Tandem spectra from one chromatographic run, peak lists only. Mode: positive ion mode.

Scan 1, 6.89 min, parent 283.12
265.1410 (100) 247.1279 (4) 239.1547 (2) 237.1776 (11) 147.0621 (4) 137.0308 (2) 129.0639 (4) 119.0348 (16) 111.0454 (4)

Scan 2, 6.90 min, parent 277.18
259.2047 (3) 259.1683 (6) 259.1333 (4) 249.1466 (7) 231.1388 (2) 221.1178 (100) 217.1591 (3) 215.1436 (2) 205.0861 (2) 203.1181 (2) 203.1076 (2) 193.1226 (4) 177.0916 (2) 165.0550 (12) 155.1071 (7) 149.0601 (16) 137.0964 (3) 135.0804 (3) 123.0806 (2) 109.1012 (6)

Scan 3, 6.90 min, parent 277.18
260.1559 (2) 259.1941 (100) 249.2444 (7) 245.2374 (2) 241.1818 (5) 235.1409 (6) 233.2303 (2) 231.1517 (8) 221.1403 (100) 219.1640 (9) 217.1596 (10) 215.1255 (3) 205.1349 (5) 203.0727 (15) 201.0779 (2) 193.1887 (5) 191.0620 (2) 189.1750 (3) 177.1667 (4) 165.0983 (7) 163.1235 (3) 161.2074 (2) 155.1509 (22) 149.0684 (14) 137.0775 (9) 123.1471 (4) 109.0910 (4)

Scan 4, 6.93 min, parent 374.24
365.4368 (9) 357.2250 (77) 356.2686 (100) 355.2728 (20) 339.2076 (14) 338.2580 (13) 329.2899 (19) 318.1823 (35) 317.3607 (7) 316.2636 (5) 314.2574 (12) 313.1918 (11) 311.2581 (21) 301.2316 (4) 300.2349 (10) 299.1869 (5) 297.1986 (7) 292.3356 (10) 291.2308 (15) 290.2748 (45) 289.2699 (16) 271.3232 (5) 269.2355 (5) 256.1942 (5) 255.2047 (6) 253.2340 (4) 211.0821 (5) 209.2257 (4) 195.2184 (7) 183.1781 (6) 181.0999 (5) 169.1368 (6) 160.1656 (5) 151.1196 (5) 137.1261 (5) 97.0870 (7)

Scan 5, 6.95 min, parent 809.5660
800.7925 (55) 793.5016 (41) 792.5853 (96) 791.6677 (100) 778.6566 (17) 774.1740 (32) 773.2438 (15) 772.4897 (13) 770.7189 (16) 752.1968 (26) 751.5150 (55) 750.4327 (17) 749.5554 (23) 722.6110 (18) 721.6476 (16) 688.5801 (13) 679.4708 (17) 649.4554 (21) 624.6996 (31) 623.6962 (16) 581.3137 (12) 572.3793 (14) 449.1705 (30) 434.2390 (94) 433.2252 (14) 432.3950 (16) 423.1805 (19) 407.1827 (19) 398.2900 (50) 376.2656 (20) 374.1115 (19) 337.3507 (16) 311.3622 (15) 261.1665 (17) 247.0470 (16) 235.2211 (15)

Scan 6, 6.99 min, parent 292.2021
275.2538 (48) 274.2289 (100) 273.2657 (7) 264.2603 (7) 260.1734 (3) 256.1862 (4) 250.2799 (6) 248.2472 (5) 247.2051 (3) 246.1318 (9) 245.1508 (3) 236.1424 (27) 235.2514 (12) 233.1865 (3) 232.1758 (8) 228.9841 (3) 222.1763 (10) 221.2055 (15) 220.1527 (3) 219.1254 (12) 218.1821 (3) 210.2029 (31) 209.0852 (91) 208.2136 (6) 185.9491 (3) 179.1338 (10) 170.1088 (7) 169.2088 (10) 164.1964 (3) 151.0970 (5) 150.1422 (4) 141.1605 (7) 131.0730 (15) 123.1618 (7) 113.1048 (5) 95.1247 (3)

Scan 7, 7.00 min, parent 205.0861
187.1722 (50) 177.1241 (29) 175.1786 (3) 173.0247 (3) 163.1529 (13) 159.1603 (4) 149.1275 (100) 137.1482 (12) 135.1491 (11) 133.1286 (2) 123.1490 (5) 119.1058 (4) 111.1017 (3) 83.1012 (4)

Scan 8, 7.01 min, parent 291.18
274.1641 (11) 273.2181 (100) 272.2193 (4) 263.1998 (10) 259.2040 (3) 255.2332 (14) 249.1203 (11) 247.2177 (3) 245.1580 (14) 235.0666 (100) 233.1701 (13) 231.1992 (13) 229.2090 (3) 227.2664 (4) 221.1591 (26) 219.1945 (3) 217.2325 (6) 215.2250 (4) 209.1320 (9) 207.1734 (5) 203.1663 (5) 193.2433 (3) 191.2344 (4) 189.1408 (5) 179.0961 (28) 175.1384 (4) 173.1939 (4) 169.1241 (22) 165.1946 (2) 159.1228 (3) 151.1757 (9) 149.0591 (15) 141.0928 (3) 137.1509 (4) 117.1400 (2) 111.1111 (2)

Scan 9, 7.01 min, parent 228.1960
228.1958 (69) 219.1135 (4) 211.1699 (25) 210.1857 (61) 201.1024 (2) 200.2017 (4) 193.1591 (56) 175.1486 (100) 165.1642 (4) 155.1072 (4) 151.1485 (16) 151.1121 (6) 149.1327 (8) 147.1173 (9) 141.0918 (3) 137.0966 (10) 135.1171 (6) 133.1015 (17) 129.0911 (5) 127.1115 (2) 125.0960 (3) 123.1171 (10) 123.0809 (4) 121.1012 (5) 119.0857 (11) 115.0755 (3) 111.1169 (5) 111.0808 (7) 109.1013 (49) 107.0858 (5) 105.0698 (3) 99.0804 (2) 97.1012 (21) 97.0648 (5) 95.0855 (50) 93.0698 (5)

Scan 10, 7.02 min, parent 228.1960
211.1704 (100) 210.2032 (21) 193.1658 (88) 175.1889 (36) 129.0760 (3) 109.1390 (3) 97.1038 (3) 95.1055 (2)

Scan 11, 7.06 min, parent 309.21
292.2616 (5) 291.2561 (81) 281.2385 (5) 277.1870 (50) 273.3309 (14) 267.2014 (2) 263.3293 (15) 253.1477 (100) 251.2387 (11) 249.2616 (8) 239.2613 (5) 237.2780 (2) 235.2416 (5) 233.2524 (2) 231.1696 (4) 225.2574 (5) 221.1490 (68) 217.2393 (2) 211.1652 (3) 208.1993 (8) 207.1310 (7) 199.2021 (3) 195.1540 (11) 183.1414 (2) 181.1874 (4) 179.1567 (3) 165.0737 (3) 163.1943 (2) 151.1486 (3) 135.1662 (2) 125.1584 (2) 115.1467 (8) 109.1353 (5) 85.0688 (2)

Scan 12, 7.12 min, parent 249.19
231.1453 (100) 221.1599 (7) 217.1679 (4) 213.2100 (4) 207.2008 (5) 203.1528 (17) 193.1437 (8) 191.1525 (7) 189.2108 (6) 179.1379 (10) 175.2095 (13) 173.1554 (13) 165.1109 (3) 163.2122 (3) 161.1479 (4) 151.0522 (3) 149.0838 (11) 137.0559 (3) 135.1003 (10) 127.0821 (51) 123.0584 (3) 115.0899 (3) 113.0652 (2) 109.1445 (4) 99.0919 (6) 58.9596 (2)

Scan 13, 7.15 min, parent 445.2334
436.9221 (10) 429.1662 (29) 428.3432 (40) 427.3258 (100) 413.3623 (11) 411.1879 (11) 410.3362 (45) 409.3712 (21) 400.3510 (20) 399.4050 (10) 398.1241 (7) 387.3556 (16) 385.3335 (19) 382.3169 (11) 377.2979 (23) 376.3903 (16) 371.2164 (33) 369.4229 (9) 368.3136 (7) 361.9447 (8) 353.3174 (14) 341.0455 (12) 329.1852 (15) 327.2762 (7) 319.2751 (8) 299.1742 (8) 295.8380 (16) 283.2204 (8) 277.2079 (7) 255.0728 (12) 251.2997 (7) 239.2699 (13) 227.2072 (15) 197.0571 (10) 195.1588 (12) 161.1810 (10)

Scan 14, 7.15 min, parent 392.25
392.2550 (48) 374.2447 (49) 308.1974 (100) 207.1134 (3)

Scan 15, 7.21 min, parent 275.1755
258.1261 (7) 257.1905 (99) 247.1782 (16) 239.1676 (6) 233.2132 (15) 229.1996 (15) 219.1393 (100) 217.1429 (15) 215.1524 (19) 213.1299 (4) 207.1752 (4) 205.2211 (5) 203.2162 (4) 201.2197 (9) 199.2015 (3) 191.2258 (6) 189.1388 (8) 187.2045 (8) 179.2238 (3) 177.1335 (5) 175.1321 (4) 173.0901 (2) 169.1259 (4) 159.1912 (3) 153.1657 (35) 151.1456 (3) 149.0498 (17) 135.1767 (5) 125.1261 (4) 119.1452 (2) 113.1172 (3) 109.1433 (3) 105.0010 (2)

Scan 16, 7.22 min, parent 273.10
255.1678 (13) 245.1964 (4) 231.1467 (3) 227.2847 (3) 217.1372 (4) 215.2278 (3) 213.0258 (100) 203.1227 (12)

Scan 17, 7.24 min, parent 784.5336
775.4146 (17) 768.6984 (9) 767.5033 (48) 766.7581 (15) 755.2480 (19) 754.5294 (23) 752.5195 (5) 749.1321 (15) 746.5107 (5) 741.3815 (7) 740.4048 (8) 739.7324 (5) 735.5487 (5) 733.6020 (6) 731.5246 (5) 725.4114 (5) 716.3676 (5) 695.4794 (6) 690.5092 (8) 650.3358 (5) 606.5415 (5) 599.5923 (7) 577.5457 (14) 567.3416 (7) 557.6769 (6) 545.3596 (5) 483.5738 (6) 409.2967 (100) 408.3645 (9) 407.3122 (11) 398.3669 (22) 393.2315 (12) 369.3176 (6) 309.1594 (4) 207.8993 (5) 199.0975 (27)

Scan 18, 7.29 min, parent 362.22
344.2330 (15) 344.1080 (2) 320.1972 (10) 316.2326 (5) 316.0845 (3) 315.2295 (9) 306.1810 (12) 292.2006 (25) 291.1932 (27) 290.1027 (3) 288.1708 (4) 288.0479 (6) 279.1711 (6) 279.0474 (27) 278.1409 (3) 278.0636 (30) 254.2455 (2) 248.1704 (32) 247.1668 (100) 149.0589 (3) 140.1433 (3) 123.1168 (3)

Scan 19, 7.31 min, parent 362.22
345.2194 (100) 344.2297 (78) 334.3030 (7) 330.2537 (6) 327.2309 (5) 326.2994 (9) 320.3752 (9) 316.3633 (10) 306.2751 (20) 302.2718 (9) 295.2968 (8) 292.2815 (23) 291.2377 (14) 289.2744 (8) 288.2079 (5) 279.0439 (13) 278.1943 (11) 271.2148 (4) 261.1542 (5) 248.2199 (16) 234.2129 (5) 232.1571 (6) 227.2108 (7) 215.1684 (9) 212.2600 (5) 209.2490 (7) 181.1023 (5) 167.0004 (5) 157.0630 (13) 141.1546 (6) 123.1104 (11) 115.1220 (11) 113.1291 (8) 111.1389 (8) 100.9712 (11) 97.1325 (12)

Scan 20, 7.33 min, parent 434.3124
425.6936 (3) 417.2862 (27) 416.2998 (32) 399.3055 (3) 398.6508 (3) 392.3544 (10) 389.2356 (88) 388.2903 (34) 387.3219 (8) 385.9176 (2) 383.2794 (3) 376.3068 (100) 374.1352 (4) 370.8786 (8) 359.3052 (2) 350.1849 (7) 337.3158 (3) 322.3710 (2) 292.2960 (5) 283.0789 (2) 269.0430 (2) 268.1971 (3) 267.1735 (4) 262.7050 (3) 233.2914 (2) 228.0359 (2) 227.2820 (2) 155.1173 (4) 141.1351 (2) 113.0959 (2) 99.1135 (4)

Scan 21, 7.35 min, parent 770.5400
762.1234 (32) 753.6449 (91) 752.7806 (39) 744.8105 (11) 740.8985 (44) 739.1776 (21) 735.8283 (36) 734.5338 (15) 726.6308 (15) 719.8849 (18) 711.6059 (16) 710.4131 (19) 709.5909 (18) 682.7408 (15) 673.1191 (12) 655.6867 (12) 596.4331 (12) 585.5201 (19) 570.4249 (14) 522.4476 (11) 490.3250 (11) 485.1785 (13) 469.3597 (16) 468.4401 (11) 445.4022 (16) 395.4331 (100) 394.3251 (26) 393.2297 (33) 385.0556 (15) 383.2812 (13) 379.3650 (13) 378.3937 (24) 377.2206 (22) 309.3450 (11) 251.1837 (15) 171.2180 (26)

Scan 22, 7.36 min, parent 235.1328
235.1332 (18) 217.1595 (2) 217.1225 (19) 189.1277 (10) 189.0912 (3) 179.1070 (3) 179.0706 (6) 175.1119 (4) 167.0705 (10) 165.0911 (4) 161.0963 (4) 151.0754 (3) 149.0599 (11) 147.0806 (2) 135.0806 (5) 123.0805 (2) 113.0597 (100) 95.0490 (8)

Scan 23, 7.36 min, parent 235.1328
217.1730 (28) 189.1700 (5) 179.1052 (7) 167.1085 (21) 165.1625 (3) 151.1330 (2) 135.0747 (8) 113.1046 (100)

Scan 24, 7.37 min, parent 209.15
191.1327 (100) 190.2216 (4) 181.1516 (15) 177.0240 (4) 173.1601 (3) 167.0931 (32) 163.1195 (16) 153.0858 (49) 151.1451 (12) 149.0663 (38) 139.1723 (10) 137.0880 (4) 135.0950 (10) 133.0640 (4) 126.0518 (17) 125.1194 (8) 121.1464 (4) 113.1080 (2) 85.1129 (2) 57.0216 (11)

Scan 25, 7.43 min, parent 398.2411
382.7607 (4) 381.3599 (88) 380.2983 (100) 371.3434 (5) 366.3019 (6) 364.7830 (4) 363.3554 (28) 362.2617 (13) 361.3697 (6) 354.1753 (7) 353.3668 (22) 352.3354 (12) 351.3706 (12) 345.3266 (6) 340.2575 (9) 339.3806 (5) 337.3165 (8) 335.3192 (10) 328.3427 (8) 327.3094 (18) 326.3086 (5) 319.2745 (6) 314.1150 (5) 307.2343 (7) 296.2164 (7) 284.2678 (15) 283.2284 (42) 282.2568 (4) 279.2876 (4) 255.2957 (4) 250.2577 (5) 216.2630 (4) 182.2188 (4) 149.1243 (5) 127.0958 (5) 119.1342 (4)

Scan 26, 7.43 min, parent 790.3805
629.2618 (2) 605.5513 (100) 415.2393 (12) 414.2387 (11) 399.2449 (20) 398.2420 (23) 352.2828 (6) 346.3702 (2) 341.3050 (6) 339.2914 (4) 267.2710 (3) 265.2526 (7) 247.2411 (2) 184.0737 (3) 135.1167 (2) 123.1172 (4) 121.1013 (3) 111.1167 (4) 109.1012 (4) 97.1008 (3) 95.0853 (9)

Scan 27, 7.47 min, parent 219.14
210.1407 (6) 209.1236 (2) 201.9843 (3) 201.1597 (100) 192.2484 (14) 191.1606 (26) 177.1450 (28) 175.1994 (16) 163.1031 (23) 159.1878 (7) 149.1008 (32) 147.1424 (3) 145.1497 (9) 141.0570 (2) 137.1390 (3) 135.0337 (17) 133.1283 (2) 123.1108 (7) 121.1410 (3) 113.1253 (5) 111.1369 (3) 109.1296 (5) 99.1284 (3) 95.1315 (2)

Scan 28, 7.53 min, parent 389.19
372.2754 (3) 371.2788 (17) 353.2975 (2) 333.1845 (12) 332.2650 (5) 283.1136 (39) 282.1274 (23) 281.1506 (7) 271.1838 (3) 267.1407 (7) 266.1566 (3) 265.1180 (16) 264.1352 (8) 263.0900 (3) 247.1490 (3) 246.1906 (2) 235.2575 (3) 234.1646 (4) 233.2511 (3) 145.0526 (4) 138.1418 (2) 137.1643 (3) 129.0042 (6) 128.0214 (6) 127.0695 (12) 120.1371 (4) 119.0768 (6) 109.0227 (3) 107.0755 (14) 106.0697 (58) 105.0863 (100) 97.0566 (4)

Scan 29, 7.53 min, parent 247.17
247.1695 (100) 229.1592 (13) 229.1229 (4) 219.1752 (1) 219.1385 (3) 205.1230 (1) 203.1434 (3) 201.1279 (10) 191.1456 (1) 191.1071 (22) 191.0681 (1) 189.1278 (3) 187.1122 (2) 177.1262 (1) 177.0914 (18) 175.1120 (3) 173.1329 (1) 173.0965 (3) 163.1122 (3) 163.0757 (2) 161.0965 (1) 159.0809 (1) 151.0755 (1) 149.0964 (3) 149.0600 (8) 147.0807 (2) 135.0807 (3) 125.0962 (3) 125.0598 (1) 107.0856 (1) 97.1010 (1)

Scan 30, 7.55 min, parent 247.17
229.1250 (100) 219.1702 (17) 205.1104 (5) 203.2261 (9) 201.0820 (21) 191.0635 (78) 189.1678 (16) 187.1574 (6) 177.0713 (37) 175.0916 (5) 173.1008 (4) 163.1400 (5) 151.1758 (3) 149.0852 (12) 147.1420 (4) 135.1251 (5) 125.0748 (11)

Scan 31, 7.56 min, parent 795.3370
778.5649 (49) 777.6158 (5) 735.5909 (100) 734.9539 (6) 409.1794 (41)

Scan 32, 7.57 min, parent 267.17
249.1925 (18) 231.1479 (6) 211.0589 (100) 209.2233 (3) 155.0236 (22) 147.0285 (4) 129.0030 (3) 121.0527 (9) 105.0717 (4) 98.9863 (10)

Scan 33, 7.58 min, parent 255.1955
237.1851 (100) 227.0920 (15) 223.0970 (17) 219.1747 (40) 209.1903 (17) 209.0820 (4) 201.1635 (9) 195.1381 (39) 195.0656 (19) 193.0857 (5) 191.1798 (41) 179.1433 (12) 177.1640 (15) 177.1279 (6) 175.1486 (6) 167.0708 (3) 163.1482 (5) 161.1327 (10) 151.1485 (7) 151.1118 (7) 149.1327 (5) 141.0919 (4) 140.1075 (5) 139.1119 (3) 137.0961 (8) 135.1172 (7) 125.0962 (6) 123.1169 (12) 121.1012 (10) 113.0960 (3) 113.0598 (7) 111.0806 (4) 109.1012 (22) 107.0854 (12) 105.0699 (4) 95.0854 (9)

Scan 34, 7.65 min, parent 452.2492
437.3889 (7) 435.3020 (89) 434.3609 (100) 433.3680 (9) 420.3334 (7) 418.3766 (10) 417.3241 (14) 407.4055 (12) 406.4412 (11) 395.2938 (6) 394.3672 (39) 393.3460 (13) 392.4562 (18) 382.3121 (15) 381.4397 (22) 380.8248 (12) 379.3583 (8) 378.3735 (24) 377.3668 (12) 351.3261 (12) 350.3756 (8) 337.3694 (6) 326.3034 (8) 322.3770 (10) 317.2381 (7) 247.1236 (10) 157.0464 (17) 138.0966 (7) 137.1242 (9) 135.1087 (10) 123.1437 (19) 115.1142 (18) 113.0941 (53) 111.1194 (15) 109.0848 (9) 99.0469 (35)

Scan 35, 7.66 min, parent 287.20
287.2008 (100) 269.1904 (19) 269.1538 (4) 259.2060 (4) 259.1697 (2) 245.1905 (5) 245.1538 (2) 241.1955 (3) 241.1591 (3) 231.1384 (8) 229.1591 (4) 229.1228 (2) 227.1793 (2) 227.1430 (4) 217.1588 (2) 217.1224 (3) 215.1436 (2) 213.1275 (5) 203.1432 (2) 203.1071 (2) 201.1279 (2) 191.1437 (2) 189.1278 (3) 187.1120 (2) 171.1173 (2) 165.0548 (2) 163.1118 (2) 161.0962 (2) 149.0599 (8) 147.0805 (2) 135.0806 (2) 123.1168 (1) 123.0805 (2) 109.1012 (2) 109.0647 (1) 95.0854 (2)

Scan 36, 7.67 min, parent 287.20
270.2734 (10) 269.2160 (100) 259.2513 (21) 257.2909 (2) 252.1586 (2) 251.1902 (6) 245.1415 (21) 243.2170 (10) 241.1453 (16) 231.1505 (24) 229.1262 (11) 227.1524 (14) 217.2571 (5) 215.1939 (5) 213.1340 (8) 207.2500 (2) 203.2108 (4) 201.0641 (3) 199.1310 (4) 193.2231 (3) 191.1502 (4) 189.1081 (4) 185.1941 (3) 177.1190 (4) 175.1173 (4) 173.1033 (3) 165.0994 (6) 163.1896 (5) 161.1127 (3) 149.1322 (4) 147.1295 (4) 109.1390 (3)

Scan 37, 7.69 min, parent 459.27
450.5129 (6) 443.4093 (5) 442.3375 (51) 441.3026 (100) 429.3528 (8) 427.1939 (19) 424.4171 (20) 423.3903 (7) 415.3290 (7) 414.3254 (8) 413.4226 (14) 403.2896 (17) 401.2016 (23) 399.3670 (14) 398.1181 (5) 387.1597 (21) 385.2379 (8) 383.2549 (6) 377.2262 (5) 371.2684 (15) 365.3666 (5) 353.3125 (10) 341.3087 (10) 339.3159 (11) 329.2964 (10) 327.2637 (6) 309.2717 (15) 269.1945 (11) 267.0703 (5) 265.2342 (7) 253.2011 (12) 239.1582 (6) 221.2198 (7) 197.0279 (7) 183.0758 (6) 127.0881 (6)

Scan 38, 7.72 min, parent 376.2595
359.3288 (10) 358.2914 (59) 303.1166 (2) 302.2616 (47) 294.2599 (8) 293.2652 (100) 292.2739 (7) 275.2294 (3) 209.2315 (9)

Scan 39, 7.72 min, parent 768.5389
752.6696 (100) 751.9474 (31) 751.0775 (8) 750.1028 (7) 739.6883 (6) 738.7590 (10) 734.5216 (5) 733.4926 (10) 723.5689 (13) 698.4895 (12) 695.6060 (5) 639.4824 (15) 596.5306 (15) 586.3505 (9) 585.5023 (10) 545.4859 (12) 537.3444 (4) 468.6541 (8) 467.3729 (19) 465.3058 (11) 463.1613 (5) 435.1337 (5) 431.4221 (9) 394.7594 (10) 394.1535 (99) 393.4059 (38) 392.3063 (13) 386.1819 (16) 385.4180 (5) 377.1812 (39) 376.1808 (99) 351.2677 (15) 337.3555 (6) 298.2533 (8) 293.0559 (10) 166.2147 (4)

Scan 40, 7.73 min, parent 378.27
360.3506 (51) 359.3237 (56) 358.3621 (7) 304.2438 (26) 303.2910 (39) 302.2951 (17) 295.1818 (48) 294.1973 (100) 293.2039 (29) 266.1564 (6) 211.1770 (6) 210.1566 (7) 209.2088 (7)

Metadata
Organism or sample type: Homo sapiens
Acquired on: LTQ Orbitrap Velos
Method: lipidomics, positive mode, HSS T3 column, LTQ Orbitrap Velos
Treatment: mock infection
Material: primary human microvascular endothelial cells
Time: 36 h
Extract: MPLEx chloroform phase (lipids)
Project: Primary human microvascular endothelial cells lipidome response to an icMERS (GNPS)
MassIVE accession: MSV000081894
